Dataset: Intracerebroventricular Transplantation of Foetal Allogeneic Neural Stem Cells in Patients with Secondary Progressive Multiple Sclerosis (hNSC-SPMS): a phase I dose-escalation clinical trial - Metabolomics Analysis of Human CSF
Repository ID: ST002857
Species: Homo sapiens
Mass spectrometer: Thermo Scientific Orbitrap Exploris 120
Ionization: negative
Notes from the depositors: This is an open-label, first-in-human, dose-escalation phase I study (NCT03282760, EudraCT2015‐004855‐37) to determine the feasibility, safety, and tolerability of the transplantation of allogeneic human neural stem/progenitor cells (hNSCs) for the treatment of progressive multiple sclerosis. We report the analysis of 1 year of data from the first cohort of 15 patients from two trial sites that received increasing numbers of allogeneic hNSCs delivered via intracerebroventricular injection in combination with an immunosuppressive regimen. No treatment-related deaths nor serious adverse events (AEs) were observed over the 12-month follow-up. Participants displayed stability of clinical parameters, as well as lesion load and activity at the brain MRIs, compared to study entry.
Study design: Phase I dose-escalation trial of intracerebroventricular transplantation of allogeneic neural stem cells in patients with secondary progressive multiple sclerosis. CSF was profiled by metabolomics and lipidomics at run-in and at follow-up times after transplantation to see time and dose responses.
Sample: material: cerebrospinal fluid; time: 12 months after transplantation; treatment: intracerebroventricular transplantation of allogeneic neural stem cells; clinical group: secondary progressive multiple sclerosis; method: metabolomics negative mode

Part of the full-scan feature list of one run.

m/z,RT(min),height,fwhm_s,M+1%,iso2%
285.0652,3.71,2.9e5,2,-,-
74.9900,3.71,2.6e5,4,-,-
425.1854,3.71,2.6e5,1,-,-
743.1939,3.71,2.5e5,2,-,-
781.0939,3.71,2.3e5,3,76,-
655.0687,3.71,1.6e5,2,-,-
594.3757,3.71,1.5e5,2,-,-
147.9588,3.71,1.4e5,2,-,-
511.3590,3.71,3.4e5,3,-,-
846.2046,3.71,2.8e5,4,-,-
299.0809,3.71,2.7e5,4,-,-
132.9002,3.71,1.4e5,4,-,-
745.1175,3.72,4.5e5,3,36,-
389.0766,3.72,1.9e5,3,-,-
954.1232,3.72,1.8e5,3,-,-
166.9937,3.72,2.1e5,14,-,-
242.0670,3.72,1.7e5,4,-,-
748.1481,3.73,1.4e6,2,61,41
150.0092,3.73,8.2e5,2,-,-
523.0621,3.73,5.6e5,2,-,-
641.1070,3.73,3.0e5,2,-,-
677.1047,3.73,2.3e5,2,-,-
522.0834,3.73,1.7e5,5,-,-
447.0816,3.73,1.6e5,6,-,-
655.1231,3.73,5.4e5,2,54,37
498.0927,3.73,4.1e5,17,-,-
882.0851,3.73,3.6e5,2,-,-
747.1156,3.73,2.5e5,3,-,-
343.1709,3.73,2.1e5,2,-,-
214.8594,3.73,2.0e5,2,-,-
599.0605,3.73,2.0e5,2,-,-
572.1125,3.73,1.6e5,3,-,-
824.1453,3.73,4.7e5,2,70,72
248.0799,3.73,3.2e5,2,42,-
525.0589,3.73,2.1e5,2,-,-
860.0905,3.73,1.3e5,2,-,-
761.1500,3.74,6.1e5,2,55,45
581.0497,3.74,2.2e5,2,-,-
524.0623,3.74,1.7e5,2,-,-
201.9575,3.74,1.6e5,3,-,-
929.1322,3.74,9.4e4,2,-,-
821.1166,3.74,6.7e5,2,69,-
731.1210,3.74,2.3e5,2,-,-
953.1221,3.74,2.1e5,6,-,-
594.3750,3.74,1.5e5,2,-,-
300.0435,3.74,1.0e5,3,-,-
819.1369,3.74,9.5e4,2,-,-
803.1064,3.75,5.7e5,2,63,51
893.1560,3.75,5.7e5,5,-,-
582.1410,3.75,2.6e5,4,-,-
207.1058,3.75,2.0e5,3,-,-
374.0447,3.75,1.8e5,4,-,-
393.2776,3.75,1.8e5,3,-,-
411.1697,3.75,1.6e5,4,-,-
160.0378,3.75,1.5e5,2,-,-
648.1286,3.75,1.2e5,3,-,-
403.3065,3.75,6.9e5,4,31,-
87.0088,3.75,4.3e5,9,-,-
285.0832,3.75,4.3e5,2,-,-
581.1406,3.75,3.9e5,4,-,-
895.1543,3.75,3.6e5,3,55,28
857.0930,3.75,2.5e5,3,60,-
453.2710,3.75,2.2e5,3,-,-
731.0665,3.75,1.9e5,2,58,-
93.0013,3.75,1.1e5,4,-,-
143.0350,3.75,9.5e4,6,-,-
146.0347,3.75,9.2e4,2,-,-
450.2967,3.75,8.2e4,3,-,-
103.0401,3.76,8.4e5,1,-,-
447.0641,3.76,3.9e5,4,-,-
823.1148,3.76,3.2e5,2,55,-
253.2173,3.76,2.6e5,16,-,-
425.1853,3.76,2.1e5,3,-,-
729.1781,3.76,1.4e5,5,-,-
163.0401,3.76,1.4e5,2,-,-
407.2656,3.76,8.8e4,1,-,-
269.2487,3.76,6.7e4,13,-,-
88.0040,3.76,1.2e6,2,-,-
128.0353,3.76,8.7e5,1,-,-
225.0077,3.76,2.3e5,2,-,-
240.0771,3.76,1.9e5,2,-,-
121.0295,3.76,1.8e5,2,-,-
159.0663,3.76,1.7e5,4,-,-
861.2373,3.76,1.4e5,2,-,-
730.1784,3.76,1.3e5,4,-,-
215.0924,3.76,1.2e5,2,-,-
187.0613,3.76,1.1e5,2,-,-
547.4219,3.76,6.8e4,2,-,-
155.0018,3.77,9.0e5,2,-,-
874.4906,3.77,8.5e5,2,55,22
373.0452,3.77,6.4e5,6,-,-
473.3852,3.77,4.6e5,3,-,-
417.3405,3.77,4.4e5,2,-,-
117.0193,3.77,3.6e5,2,-,-
103.0037,3.77,3.0e5,2,-,-
902.5222,3.77,2.8e5,4,62,-
593.3731,3.77,2.5e5,9,-,-
449.2944,3.77,2.5e5,4,-,-
742.5398,3.77,2.4e5,2,-,-
329.2882,3.77,2.2e5,2,-,-
